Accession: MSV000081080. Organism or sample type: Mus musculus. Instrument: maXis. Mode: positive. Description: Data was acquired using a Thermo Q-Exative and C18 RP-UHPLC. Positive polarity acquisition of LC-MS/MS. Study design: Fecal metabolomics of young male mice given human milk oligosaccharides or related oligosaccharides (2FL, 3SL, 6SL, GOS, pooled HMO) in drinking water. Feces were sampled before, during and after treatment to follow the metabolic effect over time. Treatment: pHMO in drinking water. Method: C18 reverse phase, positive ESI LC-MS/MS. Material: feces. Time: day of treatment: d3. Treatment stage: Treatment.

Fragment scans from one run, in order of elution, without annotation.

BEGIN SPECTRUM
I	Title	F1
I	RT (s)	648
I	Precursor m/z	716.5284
MZ	I(rel)
716.528	999
668.497	23
668.161	47
667.827	36
569.421	26
511.368	22
453.319	21
438.313	20
389.274	21
380.268	20
END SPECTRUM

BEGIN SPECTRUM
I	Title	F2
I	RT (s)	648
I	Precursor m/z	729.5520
MZ	I(rel)
682.845	866
682.497	744
682.171	999
533.374	808
475.333	859
447.312	735
446.312	894
405.266	677
389.278	959
388.261	723
END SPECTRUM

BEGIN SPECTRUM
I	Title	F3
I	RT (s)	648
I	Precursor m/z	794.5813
MZ	I(rel)
794.581	999
746.550	118
746.215	123
745.883	182
745.535	132
731.548	127
716.861	121
667.835	110
667.484	105
454.316	116
END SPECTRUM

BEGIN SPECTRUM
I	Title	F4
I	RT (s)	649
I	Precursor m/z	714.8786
MZ	I(rel)
668.494	395
668.162	527
667.829	999
667.493	853
505.366	218
482.344	430
389.275	403
380.267	247
361.243	217
175.144	333
END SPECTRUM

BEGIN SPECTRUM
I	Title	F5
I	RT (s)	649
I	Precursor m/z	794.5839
MZ	I(rel)
794.583	999
745.548	83
740.201	53
716.872	65
716.532	154
716.199	52
682.499	56
461.324	53
447.317	77
371.267	50
END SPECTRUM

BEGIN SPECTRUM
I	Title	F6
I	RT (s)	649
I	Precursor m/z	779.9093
MZ	I(rel)
779.908	999
731.877	76
731.544	147
731.207	278
730.872	95
716.521	65
710.503	68
461.307	59
375.264	88
108.093	93
END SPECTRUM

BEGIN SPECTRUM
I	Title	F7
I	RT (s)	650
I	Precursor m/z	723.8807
MZ	I(rel)
721.849	219
701.849	245
668.497	322
668.164	330
667.828	999
667.493	887
496.857	188
446.315	231
417.285	192
117.098	193
END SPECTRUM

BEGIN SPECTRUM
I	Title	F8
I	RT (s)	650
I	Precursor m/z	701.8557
MZ	I(rel)
701.854	999
682.835	50
682.168	61
496.360	52
489.860	46
458.335	45
447.319	55
389.276	80
373.259	52
97.069	54
END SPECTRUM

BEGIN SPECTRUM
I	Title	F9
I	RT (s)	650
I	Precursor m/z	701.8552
MZ	I(rel)
701.854	999
682.171	59
679.503	54
547.885	39
489.346	31
447.318	37
438.808	35
389.272	31
186.134	32
117.100	62
END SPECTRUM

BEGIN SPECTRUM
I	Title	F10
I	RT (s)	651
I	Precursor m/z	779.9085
MZ	I(rel)
779.907	999
732.220	46
731.542	108
731.206	55
730.882	54
716.861	60
525.392	38
482.348	39
221.021	36
175.151	35
END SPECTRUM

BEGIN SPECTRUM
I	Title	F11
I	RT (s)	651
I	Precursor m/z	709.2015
MZ	I(rel)
668.164	267
667.831	382
667.498	999
482.851	254
453.317	263
438.315	317
424.298	264
409.294	346
395.273	245
117.098	338
END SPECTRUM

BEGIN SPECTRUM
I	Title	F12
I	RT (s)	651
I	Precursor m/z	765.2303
MZ	I(rel)
765.230	999
762.582	63
717.541	104
717.194	119
716.865	265
716.533	265
716.193	219
525.377	57
482.333	57
186.137	52
END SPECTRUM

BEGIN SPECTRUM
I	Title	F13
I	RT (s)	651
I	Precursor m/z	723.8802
MZ	I(rel)
722.204	147
702.189	234
701.848	206
701.512	140
682.190	126
679.493	127
668.498	219
668.162	508
667.827	771
667.493	999
END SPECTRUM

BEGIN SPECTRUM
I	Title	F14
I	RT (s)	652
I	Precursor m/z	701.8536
MZ	I(rel)
701.853	999
563.410	26
496.856	28
491.346	35
489.349	39
447.321	54
431.306	40
409.290	37
375.260	28
373.261	22
END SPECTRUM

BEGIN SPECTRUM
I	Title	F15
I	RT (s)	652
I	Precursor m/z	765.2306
MZ	I(rel)
765.230	999
763.568	41
717.196	70
716.858	122
716.532	167
716.194	72
701.850	44
497.359	60
361.240	38
175.140	39
END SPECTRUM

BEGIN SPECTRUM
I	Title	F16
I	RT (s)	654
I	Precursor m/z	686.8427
MZ	I(rel)
686.843	999
667.822	78
667.499	129
621.455	56
563.408	59
496.862	55
467.332	72
409.792	50
389.274	56
117.098	72
END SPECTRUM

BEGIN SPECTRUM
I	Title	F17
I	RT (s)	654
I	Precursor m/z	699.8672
MZ	I(rel)
696.752	941
505.365	696
489.351	727
460.323	891
447.320	867
431.304	999
409.295	714
402.285	846
389.275	891
344.240	714
END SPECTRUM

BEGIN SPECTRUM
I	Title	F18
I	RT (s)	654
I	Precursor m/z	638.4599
MZ	I(rel)
638.458	999
576.074	228
537.390	228
533.379	216
460.384	216
425.295	216
424.812	222
305.169	260
238.155	219
90.984	228
END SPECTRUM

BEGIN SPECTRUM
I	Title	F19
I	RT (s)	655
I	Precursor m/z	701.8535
MZ	I(rel)
701.854	999
679.499	13
607.443	14
563.409	15
460.824	18
460.329	17
438.315	14
433.302	13
431.305	15
389.277	13
END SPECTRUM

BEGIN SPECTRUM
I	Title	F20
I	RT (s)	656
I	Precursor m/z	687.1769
MZ	I(rel)
687.177	999
685.480	39
668.168	32
667.827	30
563.409	24
505.366	24
467.335	28
447.319	27
409.293	58
389.271	34
END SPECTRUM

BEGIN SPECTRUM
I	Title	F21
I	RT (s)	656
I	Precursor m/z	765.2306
MZ	I(rel)
765.231	999
763.256	24
737.550	27
716.856	48
716.526	61
716.188	37
701.520	25
497.360	29
467.336	25
172.116	29
END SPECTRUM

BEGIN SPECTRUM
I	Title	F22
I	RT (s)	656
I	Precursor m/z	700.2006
MZ	I(rel)
696.750	477
679.500	999
665.481	497
549.394	629
518.370	481
467.839	470
467.334	529
438.309	873
409.290	531
402.282	528
END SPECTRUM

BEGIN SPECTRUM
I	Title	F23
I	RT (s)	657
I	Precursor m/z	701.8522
MZ	I(rel)
701.853	999
679.504	16
549.387	14
467.338	14
460.322	21
438.313	17
431.305	15
402.284	16
389.275	17
175.143	17
END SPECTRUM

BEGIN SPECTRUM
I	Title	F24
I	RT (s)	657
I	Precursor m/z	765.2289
MZ	I(rel)
765.229	999
716.857	43
716.175	27
687.191	24
526.370	37
497.355	26
438.311	24
410.288	28
409.288	26
117.096	27
END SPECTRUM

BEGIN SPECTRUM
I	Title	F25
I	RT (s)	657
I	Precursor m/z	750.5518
MZ	I(rel)
750.552	999
747.548	23
702.183	120
701.849	104
701.517	59
679.499	24
504.362	28
475.339	23
389.275	24
175.145	22
END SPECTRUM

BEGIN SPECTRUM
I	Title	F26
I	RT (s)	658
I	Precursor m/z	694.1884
MZ	I(rel)
692.170	519
525.380	539
496.355	491
467.339	512
460.327	705
431.301	999
409.289	859
402.280	476
375.257	480
373.260	557
END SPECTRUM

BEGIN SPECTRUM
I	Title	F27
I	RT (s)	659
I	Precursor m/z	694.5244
MZ	I(rel)
525.375	642
496.364	828
467.840	639
467.334	685
460.328	593
438.308	848
433.304	662
431.312	679
402.283	999
175.143	595
END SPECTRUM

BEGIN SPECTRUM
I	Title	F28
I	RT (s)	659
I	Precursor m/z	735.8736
MZ	I(rel)
735.874	999
716.194	35
688.167	30
687.842	75
687.508	114
687.175	109
686.836	73
496.372	33
438.311	30
186.136	32
END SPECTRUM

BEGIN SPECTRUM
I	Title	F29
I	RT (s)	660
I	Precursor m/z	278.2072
MZ	I(rel)
278.208	362
233.147	722
218.123	850
205.114	536
203.099	401
191.097	999
178.089	427
155.095	423
117.077	440
105.077	412
END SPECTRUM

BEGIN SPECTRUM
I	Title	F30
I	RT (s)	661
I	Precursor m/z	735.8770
MZ	I(rel)
735.876	999
688.183	31
687.851	72
687.507	66
687.174	100
686.836	82
511.358	36
419.288	26
389.276	27
371.262	28
END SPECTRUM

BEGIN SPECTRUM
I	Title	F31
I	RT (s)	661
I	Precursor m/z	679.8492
MZ	I(rel)
505.364	497
496.355	690
467.335	815
447.320	716
438.314	999
409.792	494
409.290	642
389.273	613
380.264	652
175.142	513
END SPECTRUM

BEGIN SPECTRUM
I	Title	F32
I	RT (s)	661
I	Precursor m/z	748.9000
MZ	I(rel)
745.209	624
702.525	522
702.184	977
701.851	999
701.516	822
621.449	717
505.361	492
447.317	514
446.313	487
417.284	516
END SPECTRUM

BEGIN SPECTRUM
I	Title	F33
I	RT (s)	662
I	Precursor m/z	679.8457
MZ	I(rel)
554.403	572
467.837	517
467.336	619
447.320	502
438.815	448
438.314	999
389.272	477
380.269	695
351.242	460
117.099	441
END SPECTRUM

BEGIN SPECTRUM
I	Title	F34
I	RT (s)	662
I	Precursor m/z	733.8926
MZ	I(rel)
730.869	164
687.849	221
687.507	519
687.175	999
686.841	770
453.318	190
447.316	182
424.296	226
419.287	160
117.097	158
END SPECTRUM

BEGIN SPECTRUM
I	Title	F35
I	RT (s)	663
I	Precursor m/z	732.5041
MZ	I(rel)
688.176	215
687.845	537
687.510	565
687.175	999
686.843	979
511.359	189
453.318	251
438.316	157
424.296	170
395.272	163
END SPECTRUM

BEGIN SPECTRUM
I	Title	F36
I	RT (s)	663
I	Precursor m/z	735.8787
MZ	I(rel)
735.880	999
687.848	22
687.514	43
687.176	50
686.842	41
496.353	18
482.345	17
453.318	19
395.276	21
117.098	29
END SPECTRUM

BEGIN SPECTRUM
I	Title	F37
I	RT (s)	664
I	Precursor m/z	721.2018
MZ	I(rel)
721.202	999
718.760	55
702.188	75
701.860	84
701.518	60
679.499	50
525.381	49
438.308	52
409.291	60
117.098	50
END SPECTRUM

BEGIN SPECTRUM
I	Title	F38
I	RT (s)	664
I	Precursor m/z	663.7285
MZ	I(rel)
663.733	999
579.638	205
497.839	237
490.849	253
476.319	251
453.322	281
424.286	209
391.251	196
319.191	205
151.100	270
END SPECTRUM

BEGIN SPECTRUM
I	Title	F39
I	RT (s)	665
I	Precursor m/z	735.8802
MZ	I(rel)
735.879	999
733.533	23
733.277	25
687.512	47
687.172	42
686.846	27
651.469	17
505.366	18
467.336	16
424.295	22
END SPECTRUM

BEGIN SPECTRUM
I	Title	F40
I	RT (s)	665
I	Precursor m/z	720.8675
MZ	I(rel)
720.866	999
701.855	64
701.513	47
554.402	42
505.370	42
467.334	39
447.320	49
433.301	44
186.136	44
175.145	50
END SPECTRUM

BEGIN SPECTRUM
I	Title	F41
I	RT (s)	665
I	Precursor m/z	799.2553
MZ	I(rel)
799.255	999
750.892	104
750.553	123
750.219	116
721.514	106
687.875	86
687.173	83
453.322	83
329.263	95
177.123	92
END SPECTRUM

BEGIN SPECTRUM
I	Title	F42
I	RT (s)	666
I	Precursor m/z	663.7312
MZ	I(rel)
663.729	999
592.411	130
562.421	121
540.408	195
525.377	142
511.373	156
497.343	180
468.319	126
449.302	138
417.298	192
END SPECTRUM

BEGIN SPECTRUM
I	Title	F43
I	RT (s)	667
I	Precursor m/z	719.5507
MZ	I(rel)
716.531	686
621.449	682
563.414	686
549.401	999
460.333	951
438.312	813
433.304	678
409.297	698
117.099	833
99.087	654
END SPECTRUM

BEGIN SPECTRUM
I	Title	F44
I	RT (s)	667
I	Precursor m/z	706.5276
MZ	I(rel)
706.528	999
687.845	84
687.516	191
687.183	318
686.844	291
679.505	80
554.404	91
505.376	102
438.322	70
117.099	100
END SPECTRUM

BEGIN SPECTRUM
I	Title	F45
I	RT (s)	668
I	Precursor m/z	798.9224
MZ	I(rel)
798.920	999
755.282	80
750.217	138
735.524	86
687.514	70
686.839	72
380.267	74
175.146	94
151.093	79
115.085	76
END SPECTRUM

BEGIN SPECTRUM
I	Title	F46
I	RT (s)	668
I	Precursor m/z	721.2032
MZ	I(rel)
721.203	999
576.928	20
547.399	20
518.376	28
496.359	29
491.345	21
460.326	23
431.811	31
431.308	41
409.290	28
END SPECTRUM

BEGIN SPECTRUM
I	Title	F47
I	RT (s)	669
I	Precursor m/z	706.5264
MZ	I(rel)
706.526	999
687.512	37
687.181	77
686.846	137
563.408	44
496.859	37
467.831	45
467.340	56
342.267	36
215.158	44
END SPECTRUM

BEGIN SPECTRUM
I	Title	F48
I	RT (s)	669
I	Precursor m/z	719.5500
MZ	I(rel)
518.381	621
496.853	562
496.362	621
491.353	614
489.847	567
467.330	741
433.300	627
431.303	999
409.293	890
380.271	630
END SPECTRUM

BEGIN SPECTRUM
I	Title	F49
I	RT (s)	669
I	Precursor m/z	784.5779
MZ	I(rel)
784.580	999
736.553	111
736.207	135
735.880	186
735.542	79
721.853	73
686.860	81
526.382	61
400.790	83
186.135	72
END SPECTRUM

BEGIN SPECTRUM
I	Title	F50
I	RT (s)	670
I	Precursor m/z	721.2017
MZ	I(rel)
721.201	999
621.457	18
525.374	17
467.341	20
460.328	24
447.319	19
438.312	29
433.304	18
389.275	18
117.098	21
END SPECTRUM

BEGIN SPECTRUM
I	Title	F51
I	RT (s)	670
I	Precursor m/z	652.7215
MZ	I(rel)
652.716	999
649.966	121
613.927	122
534.375	125
533.360	125
497.851	128
395.798	144
366.747	122
360.236	262
257.036	116
END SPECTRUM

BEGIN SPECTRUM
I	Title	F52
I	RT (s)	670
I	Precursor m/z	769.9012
MZ	I(rel)
769.902	999
721.868	97
721.535	299
721.206	157
720.867	114
712.527	59
576.421	56
504.349	62
446.318	54
115.083	66
END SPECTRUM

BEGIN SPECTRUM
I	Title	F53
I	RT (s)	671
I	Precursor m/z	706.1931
MZ	I(rel)
706.192	999
686.842	47
563.407	32
496.863	42
496.359	39
467.330	38
409.291	61
389.275	35
380.271	29
117.100	31
END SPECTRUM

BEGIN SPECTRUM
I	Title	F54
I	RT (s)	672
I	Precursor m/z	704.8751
MZ	I(rel)
621.457	640
525.379	550
505.367	615
467.334	597
447.322	930
438.814	621
438.314	567
380.271	621
313.218	638
117.099	999
END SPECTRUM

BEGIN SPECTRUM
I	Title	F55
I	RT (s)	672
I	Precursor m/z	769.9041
MZ	I(rel)
769.904	999
767.568	45
722.208	74
721.875	94
721.538	102
721.199	159
720.866	67
533.377	50
504.358	82
460.329	48
END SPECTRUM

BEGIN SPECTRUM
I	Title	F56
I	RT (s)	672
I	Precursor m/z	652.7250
MZ	I(rel)
652.722	999
599.432	172
513.351	151
505.365	155
498.351	144
461.823	159
458.995	153
379.137	159
360.727	151
180.120	147
END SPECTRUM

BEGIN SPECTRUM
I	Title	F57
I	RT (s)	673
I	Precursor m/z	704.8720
MZ	I(rel)
621.457	533
496.360	655
467.336	999
447.321	843
438.314	609
409.789	527
409.290	915
389.277	537
380.270	557
342.239	538
END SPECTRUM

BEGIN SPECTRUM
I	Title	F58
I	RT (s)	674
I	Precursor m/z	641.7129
MZ	I(rel)
641.718	999
613.456	177
555.887	154
533.377	234
460.351	150
419.763	156
388.278	214
349.199	189
259.189	148
158.977	169
END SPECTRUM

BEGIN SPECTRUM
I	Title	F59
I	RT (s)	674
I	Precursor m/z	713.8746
MZ	I(rel)
711.523	999
711.473	779
711.015	941
505.363	870
496.367	908
447.320	951
438.307	937
409.291	846
402.788	870
380.274	908
END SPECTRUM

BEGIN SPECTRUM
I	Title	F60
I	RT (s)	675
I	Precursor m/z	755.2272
MZ	I(rel)
755.230	999
735.564	46
707.196	91
706.860	190
706.528	166
706.192	187
482.838	59
482.334	65
351.245	47
117.101	46
END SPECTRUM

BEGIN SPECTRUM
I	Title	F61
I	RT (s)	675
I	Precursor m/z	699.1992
MZ	I(rel)
525.887	563
496.360	999
467.335	980
438.318	855
409.793	710
409.292	733
389.277	712
380.270	502
351.244	677
117.098	484
END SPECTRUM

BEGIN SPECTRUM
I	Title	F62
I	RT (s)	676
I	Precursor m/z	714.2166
MZ	I(rel)
712.192	618
711.511	730
711.271	538
677.988	558
576.418	538
467.836	698
409.794	799
409.292	999
389.284	630
277.224	493
END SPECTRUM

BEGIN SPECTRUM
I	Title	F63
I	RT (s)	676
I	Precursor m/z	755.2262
MZ	I(rel)
755.227	999
707.524	39
707.186	75
706.860	158
706.526	172
706.189	162
482.333	47
438.314	39
431.296	33
424.293	46
END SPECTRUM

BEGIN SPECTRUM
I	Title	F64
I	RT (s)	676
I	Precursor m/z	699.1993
MZ	I(rel)
554.905	461
525.386	574
496.361	506
467.334	999
447.318	465
438.318	684
409.291	702
389.276	595
380.269	762
117.099	652
END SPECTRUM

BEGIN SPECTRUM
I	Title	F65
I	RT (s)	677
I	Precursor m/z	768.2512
MZ	I(rel)
721.871	432
721.535	372
721.204	999
720.869	503
562.401	253
554.397	262
475.333	413
438.318	244
158.979	280
117.098	250
END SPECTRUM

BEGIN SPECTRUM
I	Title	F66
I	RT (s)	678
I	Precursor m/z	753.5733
MZ	I(rel)
750.559	169
707.529	192
707.197	302
706.866	379
706.528	999
706.193	896
540.386	151
482.344	150
409.289	213
117.100	151
END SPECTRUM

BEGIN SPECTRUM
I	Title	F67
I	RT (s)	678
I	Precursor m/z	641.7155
MZ	I(rel)
641.717	999
615.437	189
496.860	236
417.944	174
409.294	158
327.247	158
144.085	222
133.094	203
124.100	201
90.982	205
END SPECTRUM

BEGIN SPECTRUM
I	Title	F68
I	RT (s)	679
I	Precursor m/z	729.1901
MZ	I(rel)
725.874	142
725.536	160
707.533	192
707.194	374
706.859	497
706.610	96
706.527	999
706.191	690
689.478	112
460.829	100
END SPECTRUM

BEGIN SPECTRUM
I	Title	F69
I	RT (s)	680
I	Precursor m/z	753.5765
MZ	I(rel)
709.514	171
707.200	294
706.865	705
706.528	999
706.191	810
540.886	151
482.352	221
477.334	195
395.269	171
351.248	159
END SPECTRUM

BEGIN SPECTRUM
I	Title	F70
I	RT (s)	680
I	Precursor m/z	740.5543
MZ	I(rel)
740.552	999
724.537	60
721.886	63
721.530	120
720.861	134
576.930	72
506.362	61
461.341	61
447.313	60
433.310	63
END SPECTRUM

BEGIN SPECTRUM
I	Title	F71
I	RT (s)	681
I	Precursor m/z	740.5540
MZ	I(rel)
740.552	999
737.551	42
721.217	35
720.870	49
700.261	38
467.337	36
431.808	39
409.294	52
375.256	33
315.215	37
END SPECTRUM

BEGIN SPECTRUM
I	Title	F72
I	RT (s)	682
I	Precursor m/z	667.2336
MZ	I(rel)
667.239	999
631.195	144
606.437	185
569.903	176
469.331	127
430.207	131
426.297	145
419.116	126
411.967	132
411.939	132
END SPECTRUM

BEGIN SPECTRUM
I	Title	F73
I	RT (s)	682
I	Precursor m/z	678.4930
MZ	I(rel)
678.492	999
606.425	257
569.917	183
569.395	225
453.827	192
429.966	197
427.172	206
388.276	175
278.211	213
99.087	194
END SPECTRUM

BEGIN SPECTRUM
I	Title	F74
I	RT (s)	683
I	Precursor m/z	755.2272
MZ	I(rel)
755.227	999
709.519	25
707.527	39
706.858	98
706.522	42
706.192	77
540.383	23
511.369	23
380.267	25
373.263	28
END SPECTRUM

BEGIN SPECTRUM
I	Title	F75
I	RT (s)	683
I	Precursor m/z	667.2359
MZ	I(rel)
667.230	999
663.985	231
570.406	235
562.401	212
417.291	403
352.247	205
314.717	212
226.963	212
179.132	221
158.973	263
END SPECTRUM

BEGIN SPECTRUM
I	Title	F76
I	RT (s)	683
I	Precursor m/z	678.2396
MZ	I(rel)
678.241	999
674.363	162
554.418	183
549.382	207
475.834	169
431.950	177
405.271	193
373.264	203
180.117	160
157.137	170
END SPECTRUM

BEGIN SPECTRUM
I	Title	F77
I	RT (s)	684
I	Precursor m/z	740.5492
MZ	I(rel)
740.552	999
737.543	47
721.532	33
525.888	27
496.357	27
438.818	32
431.310	33
380.266	37
373.259	27
186.134	30
END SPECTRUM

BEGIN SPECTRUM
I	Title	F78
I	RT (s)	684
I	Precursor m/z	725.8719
MZ	I(rel)
725.876	999
707.185	60
706.530	170
706.185	132
669.476	62
621.450	49
467.327	81
447.317	65
389.271	68
313.215	77
END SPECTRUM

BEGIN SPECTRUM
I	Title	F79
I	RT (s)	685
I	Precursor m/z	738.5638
MZ	I(rel)
737.027	739
736.782	869
735.828	519
607.437	543
583.423	569
496.358	952
489.351	573
460.334	999
433.305	583
373.260	859
END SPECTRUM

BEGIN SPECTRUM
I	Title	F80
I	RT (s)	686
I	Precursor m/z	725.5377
MZ	I(rel)
725.539	999
706.526	121
706.193	45
680.502	52
525.888	64
467.837	46
467.332	53
447.318	50
438.311	55
380.769	45
END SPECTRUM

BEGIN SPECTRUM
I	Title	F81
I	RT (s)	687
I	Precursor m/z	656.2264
MZ	I(rel)
656.224	999
591.926	145
586.733	151
569.901	145
487.093	168
447.314	217
410.285	214
403.264	147
323.259	157
190.846	141
END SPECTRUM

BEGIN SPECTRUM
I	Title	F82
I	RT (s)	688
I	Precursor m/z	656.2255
MZ	I(rel)
656.224	999
648.073	103
563.404	116
548.396	128
526.364	152
510.359	134
487.108	124
453.822	130
446.298	108
172.124	135
END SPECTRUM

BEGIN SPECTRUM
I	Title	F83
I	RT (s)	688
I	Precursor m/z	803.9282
MZ	I(rel)
803.925	999
800.910	107
795.617	74
755.230	120
723.545	76
613.444	103
563.414	74
526.371	100
409.298	96
389.273	97
END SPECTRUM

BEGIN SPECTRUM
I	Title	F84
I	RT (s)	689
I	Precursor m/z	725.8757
MZ	I(rel)
725.877	999
679.502	29
525.383	41
505.370	27
496.359	36
467.335	33
447.326	25
438.313	29
389.278	25
380.270	26
END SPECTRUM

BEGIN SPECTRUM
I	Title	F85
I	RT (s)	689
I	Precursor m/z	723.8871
MZ	I(rel)
525.386	476
505.365	457
496.361	637
467.337	850
447.324	593
438.313	645
409.796	609
409.293	612
389.273	999
380.268	490
END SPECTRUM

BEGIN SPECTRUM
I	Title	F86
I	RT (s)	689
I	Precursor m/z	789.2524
MZ	I(rel)
789.254	999
741.217	126
740.882	103
740.553	111
740.224	59
695.494	40
591.416	49
504.864	57
424.291	55
417.284	47
END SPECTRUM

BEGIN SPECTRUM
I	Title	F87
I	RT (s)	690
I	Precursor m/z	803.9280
MZ	I(rel)
803.933	999
755.560	70
755.176	50
740.539	73
740.234	111
475.839	62
409.300	50
381.296	55
205.167	60
117.097	79
END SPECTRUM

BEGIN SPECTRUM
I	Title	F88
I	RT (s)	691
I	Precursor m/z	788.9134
MZ	I(rel)
788.916	999
741.538	104
741.210	102
740.890	139
740.551	206
740.213	135
726.206	84
446.311	86
438.312	83
351.240	134
END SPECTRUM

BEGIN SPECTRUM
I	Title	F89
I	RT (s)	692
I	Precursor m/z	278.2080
MZ	I(rel)
233.147	923
218.123	793
205.114	630
204.105	448
203.098	447
191.098	999
178.089	619
155.096	496
117.077	779
105.077	620
END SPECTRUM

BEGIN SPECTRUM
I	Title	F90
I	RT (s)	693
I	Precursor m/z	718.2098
MZ	I(rel)
554.403	481
525.885	479
525.380	599
467.337	999
447.319	459
438.313	530
409.290	579
380.270	619
313.218	533
157.115	732
END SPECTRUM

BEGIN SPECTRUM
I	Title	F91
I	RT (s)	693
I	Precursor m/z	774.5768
MZ	I(rel)
774.575	999
726.877	106
726.544	116
726.207	176
725.871	404
725.541	263
679.495	63
496.357	61
482.345	68
99.089	72
END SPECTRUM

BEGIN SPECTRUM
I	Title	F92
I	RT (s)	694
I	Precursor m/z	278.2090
MZ	I(rel)
233.149	622
218.124	581
205.114	545
204.106	349
203.099	464
191.099	999
179.097	379
117.078	572
105.076	434
91.061	522
END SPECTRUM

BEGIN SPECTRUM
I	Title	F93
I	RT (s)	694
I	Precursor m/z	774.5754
MZ	I(rel)
774.578	999
737.548	59
727.214	64
726.883	121
726.548	183
726.204	254
725.881	241
725.540	320
511.373	60
380.278	76
END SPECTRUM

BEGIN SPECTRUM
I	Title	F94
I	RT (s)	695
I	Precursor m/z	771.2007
MZ	I(rel)
726.544	272
726.209	847
725.875	977
725.542	999
598.441	177
583.937	197
482.342	180
481.329	149
424.302	190
117.099	206
END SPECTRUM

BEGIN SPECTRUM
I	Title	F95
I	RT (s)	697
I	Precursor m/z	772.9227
MZ	I(rel)
726.874	138
726.541	203
726.206	446
725.876	509
725.539	999
482.341	110
438.307	106
431.304	120
425.294	120
424.795	138
END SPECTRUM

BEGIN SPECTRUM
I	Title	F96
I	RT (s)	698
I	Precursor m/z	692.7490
MZ	I(rel)
692.754	999
686.162	158
656.217	149
537.377	190
518.696	154
512.890	172
449.304	147
421.294	158
229.166	180
194.056	151
END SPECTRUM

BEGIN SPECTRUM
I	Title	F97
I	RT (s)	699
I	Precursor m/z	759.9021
MZ	I(rel)
759.901	999
740.529	63
496.362	59
489.861	57
467.848	50
438.332	45
410.287	53
409.293	60
197.124	52
117.097	46
END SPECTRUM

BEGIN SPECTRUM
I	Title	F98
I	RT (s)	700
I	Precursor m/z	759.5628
MZ	I(rel)
759.562	999
737.548	87
730.416	57
547.397	67
525.369	127
438.307	66
431.297	66
291.235	57
175.141	78
117.099	80
END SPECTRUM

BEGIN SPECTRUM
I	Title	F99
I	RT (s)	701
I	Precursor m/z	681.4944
MZ	I(rel)
681.490	999
670.536	165
599.423	142
570.399	156
527.376	140
450.992	142
371.280	135
345.242	156
343.241	186
221.022	145
END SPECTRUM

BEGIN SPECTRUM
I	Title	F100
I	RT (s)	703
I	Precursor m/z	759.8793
MZ	I(rel)
759.878	999
607.417	30
583.407	26
554.903	30
554.397	26
547.392	34
525.361	27
438.296	37
431.289	41
87.050	28
END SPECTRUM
